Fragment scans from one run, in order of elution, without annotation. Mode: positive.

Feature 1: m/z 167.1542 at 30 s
```text
84.9602 100,
102.9706 27,
120.9810 16,
143.9968 6,
167.1542 69
```

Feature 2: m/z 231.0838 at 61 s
```text
83.0499 3,
84.0450 2,
85.0293 3,
86.0973 3,
95.0497 3,
97.0292 2,
98.0605 2,
102.0557 3,
110.0609 3,
111.0443 4,
114.0554 2,
125.0607 2,
126.0555 3,
128.0711 2,
130.0868 2,
139.0395 3,
140.0712 2,
153.0555 2,
213.0670 3,
213.0882 2,
213.1247 2,
231.0851 100
```

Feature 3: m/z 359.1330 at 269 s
```text
95.0496 43,
100.0760 39,
105.0704 37,
109.0652 48,
135.0802 48,
143.0856 39,
147.0803 41,
151.0755 36,
161.0959 54,
175.0754 38,
189.0910 46,
217.0860 41,
263.0907 37,
278.1100 60,
279.2070 40,
296.1208 51,
306.1047 50,
306.1409 44,
324.1148 100,
324.1506 63,
341.1105 43,
342.1248 56
```

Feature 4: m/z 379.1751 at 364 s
```text
107.0861 29,
135.0805 28,
157.1011 32,
171.1166 29,
173.0961 35,
187.1117 28,
213.1274 33,
227.1073 31,
231.1013 31,
241.1224 42,
255.1383 44,
269.1526 33,
273.1471 35,
283.1332 35,
297.1488 40,
301.1438 42,
315.1597 60,
333.1705 34,
343.1546 48,
361.1654 74,
362.1650 33,
379.1789 100
```

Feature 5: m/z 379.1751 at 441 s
```text
107.0858 44,
157.1012 39,
171.1166 39,
173.0960 39,
181.1223 53,
199.1115 40,
213.1272 51,
227.1073 43,
241.1223 57,
255.1383 51,
269.1519 39,
283.1332 43,
287.1278 41,
301.1438 57,
315.1594 47,
319.1541 46,
333.1695 45,
344.1563 39,
347.1504 40,
361.1644 54,
362.1665 56,
379.1740 100
```

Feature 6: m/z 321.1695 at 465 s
```text
93.0704 18,
105.0702 19,
119.0858 20,
139.0754 19,
145.1011 20,
159.1167 22,
173.0963 20,
187.1115 19,
201.0907 23,
201.1274 19,
215.1071 19,
215.1427 20,
243.1382 29,
257.1529 30,
261.1482 25,
275.1634 25,
285.1478 20,
289.1429 19,
302.2108 22,
302.7130 21,
303.1582 48,
321.1674 100
```

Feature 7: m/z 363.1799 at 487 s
```text
105.0703 34,
107.0858 36,
119.0856 35,
133.1009 36,
145.1013 36,
159.1163 31,
225.1276 37,
243.1378 49,
257.1539 47,
271.1331 33,
285.1486 55,
299.1641 40,
303.1594 36,
313.1436 35,
317.1746 34,
327.1583 37,
331.1544 35,
344.2402 71,
344.7422 87,
345.1697 79,
345.2433 30,
363.1790 100
```

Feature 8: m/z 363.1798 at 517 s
```text
93.0704 32,
105.0703 33,
107.0858 36,
119.0858 35,
135.0806 33,
143.0704 46,
157.1012 33,
161.0965 33,
189.0917 40,
221.1161 40,
225.1278 64,
243.1376 36,
257.1537 49,
267.1382 41,
285.1490 57,
299.1642 36,
303.1591 32,
317.1747 41,
331.1539 37,
345.1693 59,
345.2065 48,
363.1785 100
```

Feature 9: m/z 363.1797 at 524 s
```text
93.0704 30,
105.0700 31,
119.0856 42,
145.1010 33,
157.1011 35,
171.1168 31,
197.1319 28,
211.1119 31,
215.1067 28,
225.1279 32,
229.1219 29,
239.1434 30,
243.1377 43,
257.1527 38,
285.1487 58,
303.1593 53,
313.1434 31,
317.1751 31,
331.1542 37,
345.1693 58,
345.2062 33,
363.1790 100
```

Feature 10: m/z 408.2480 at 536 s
```text
93.0704 6,
95.0861 6,
107.0860 7,
112.1127 7,
119.0857 6,
145.1011 6,
157.1010 7,
285.1475 7,
285.1841 6,
299.1269 6,
313.1426 8,
313.1788 11,
341.1739 7,
345.2056 8,
355.1893 7,
359.1489 8,
359.1872 8,
370.2740 14,
373.2002 16,
391.1659 8,
391.2176 11,
408.2477 100
```

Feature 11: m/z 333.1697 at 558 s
```text
95.0497 37,
98.9846 56,
107.0858 24,
119.0857 27,
121.1013 24,
133.1012 24,
145.1014 27,
157.1013 30,
171.1168 29,
185.1328 27,
199.1118 24,
213.1274 33,
227.1428 25,
241.1224 38,
255.1379 30,
259.1329 25,
273.1485 33,
287.2005 25,
301.1437 27,
315.1586 34,
315.1956 52,
333.1682 100
```

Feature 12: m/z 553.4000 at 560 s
```text
81.0704 5,
91.0549 5,
93.0705 6,
95.0496 7,
95.0859 8,
105.0704 5,
107.0861 6,
109.0651 6,
119.0858 9,
123.0810 5,
131.0857 6,
133.0648 5,
133.1015 6,
145.1013 5,
147.0807 5,
147.1173 5,
149.0965 5,
159.1171 6,
163.0755 6,
184.0738 5,
535.3879 12,
553.4002 100
```

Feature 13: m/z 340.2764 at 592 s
```text
84.0813 12,
304.2998 100,
340.2783 12
```

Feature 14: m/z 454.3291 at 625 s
```text
76.0763 100,
81.0707 71,
85.0653 46,
85.1016 38,
89.0601 42,
93.0704 90,
95.0859 60,
105.0702 41,
107.0858 77,
109.0652 56,
109.1017 76,
119.0857 86,
121.1017 64,
133.1014 45,
135.0806 49,
145.1012 50,
149.0958 40,
157.1013 45,
159.1171 61,
171.1168 46,
173.1327 45,
413.1842 51
```

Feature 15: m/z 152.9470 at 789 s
```text
84.9380 7,
88.0049 25,
88.9530 25,
89.0025 100,
98.0077 47,
100.0148 34,
101.0115 11,
102.0224 13,
102.9484 10,
107.0011 10,
111.9687 90,
112.0184 9,
113.9638 10,
115.9643 12,
117.9598 39,
125.9646 10,
127.9895 8,
129.9789 24,
130.0169 17,
135.9700 22,
140.9753 11,
147.9670 12
```

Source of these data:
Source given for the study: environmental samples
Acquired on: Q Exactive
Preparation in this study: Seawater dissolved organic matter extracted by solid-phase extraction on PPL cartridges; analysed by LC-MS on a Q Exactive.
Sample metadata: extract: solid-phase extraction, PPL cartridge; material: seawater dissolved organic matter; setting: California Current Ecosystem, open ocean
Title: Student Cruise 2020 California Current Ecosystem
